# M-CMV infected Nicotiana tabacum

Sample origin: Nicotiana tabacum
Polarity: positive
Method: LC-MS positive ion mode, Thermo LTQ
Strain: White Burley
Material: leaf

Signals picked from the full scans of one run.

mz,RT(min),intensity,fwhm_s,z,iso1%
154.8,0.02,4.0e5,2,-,-
136.9,0.02,2.2e5,2,-,-
151.0,0.02,1.3e5,2,-,-
182.8,0.02,1.3e5,2,-,-
165.0,0.02,9.6e4,2,-,-
184.7,0.53,1.9e5,4,-,-
235.8,0.53,9.5e4,4,-,-
166.8,0.55,1.6e6,4,-,-
146.1,0.55,7.9e5,5,1,19
152.0,0.55,7.1e5,4,-,-
178.2,0.55,9.6e4,3,-,-
122.9,0.56,6.9e6,4,1,15
150.9,0.56,3.5e6,4,-,-
138.8,0.56,1.6e6,4,1,3
164.8,0.56,1.0e6,4,-,-
105.0,0.56,7.2e5,4,1,15
234.8,0.56,4.6e5,4,-,-
232.8,0.56,4.5e5,4,-,-
119.0,0.56,4.1e5,4,-,-
133.0,0.56,2.5e5,4,-,-
121.0,0.56,2.3e5,4,-,-
148.9,0.56,1.7e5,4,-,-
184.1,0.56,1.7e5,5,-,-
246.9,0.56,1.6e5,3,-,-
348.4,0.56,8.0e4,2,1,28
120.1,0.56,7.7e4,4,-,-
136.8,0.57,2.1e6,4,-,-
218.8,0.57,1.3e6,4,-,-
152.9,0.57,8.0e5,4,-,-
138.0,0.57,5.4e5,4,-,-
89.1,0.57,5.2e5,4,1,8
219.9,0.57,4.9e5,4,-,-
166.1,0.57,4.5e5,5,-,-
220.9,0.57,4.1e5,4,1,24
178.9,0.57,3.6e5,4,-,-
180.8,0.57,3.4e5,4,-,-
234.1,0.57,2.6e5,4,-,-
194.8,0.57,2.4e5,4,-,-
156.8,0.57,1.6e5,3,-,-
248.8,0.57,1.6e5,4,-,-
180.0,0.57,1.2e5,3,-,-
135.0,0.57,1.2e5,4,-,-
248.0,0.57,8.2e4,4,-,-
250.9,0.57,7.7e4,3,-,-
262.8,0.57,1.0e5,4,-,-
236.9,0.60,1.5e5,3,1,18
170.9,0.61,2.4e5,4,-,-
321.0,0.61,2.2e5,2,1,17
404.8,0.61,1.6e5,2,1,24
488.8,0.61,1.2e5,2,-,-
84.9,0.62,1.6e5,5,-,-
572.8,0.62,7.7e4,2,1,35
168.8,0.63,1.4e6,3,-,-
206.9,0.63,1.1e6,2,1,3
290.9,0.63,9.6e5,2,1,4
542.7,0.63,5.2e5,2,1,16
374.8,0.63,5.2e5,2,-,-
458.7,0.63,4.2e5,2,1,9
292.8,0.63,3.4e5,2,1,5
544.7,0.63,3.0e5,2,1,14
626.6,0.63,2.0e5,2,1,29
460.8,0.63,1.9e5,2,1,11
376.8,0.63,1.8e5,2,1,12
710.5,0.63,1.6e5,2,1,37
628.7,0.63,1.3e5,2,1,25
712.6,0.63,1.2e5,2,-,-
112.0,0.63,1.0e5,5,-,-
794.5,0.63,9.8e4,2,1,45
796.5,0.63,8.3e4,2,1,30
112.9,0.64,1.5e5,1,-,-
196.9,0.64,1.4e5,2,-,-
534.7,0.64,1.4e5,2,-,-
280.9,0.64,1.3e5,2,-,-
532.8,0.64,1.1e5,2,-,-
366.8,0.64,9.7e4,3,-,-
448.9,0.64,9.5e4,2,-,-
616.6,0.64,8.7e4,2,-,-
219.0,0.65,1.4e5,3,-,-
175.1,0.65,8.7e4,2,-,-
114.8,0.65,8.7e4,1,-,-
104.0,0.66,8.6e6,2,1,6
147.1,0.66,2.3e6,1,-,-
225.1,0.66,1.1e6,2,-,-
134.0,0.66,7.3e5,2,-,-
226.1,0.66,3.8e5,1,1,10
133.0,0.66,2.2e5,2,-,-
185.1,0.66,1.6e5,1,-,-
90.0,0.66,1.1e5,2,-,-
304.2,0.66,1.1e5,2,-,-
184.2,0.66,1.0e5,2,-,-
321.1,0.66,1.3e5,1,-,-
187.2,0.67,1.1e5,3,-,-
148.0,0.68,1.9e6,2,1,7
205.1,0.68,1.6e6,4,1,13
357.1,0.68,3.3e5,2,1,15
204.2,0.68,2.8e5,4,-,-
188.0,0.68,1.9e5,3,-,-
120.1,0.68,1.8e5,2,1,10
356.2,0.68,1.6e5,2,-,-
339.2,0.68,1.6e5,2,1,16
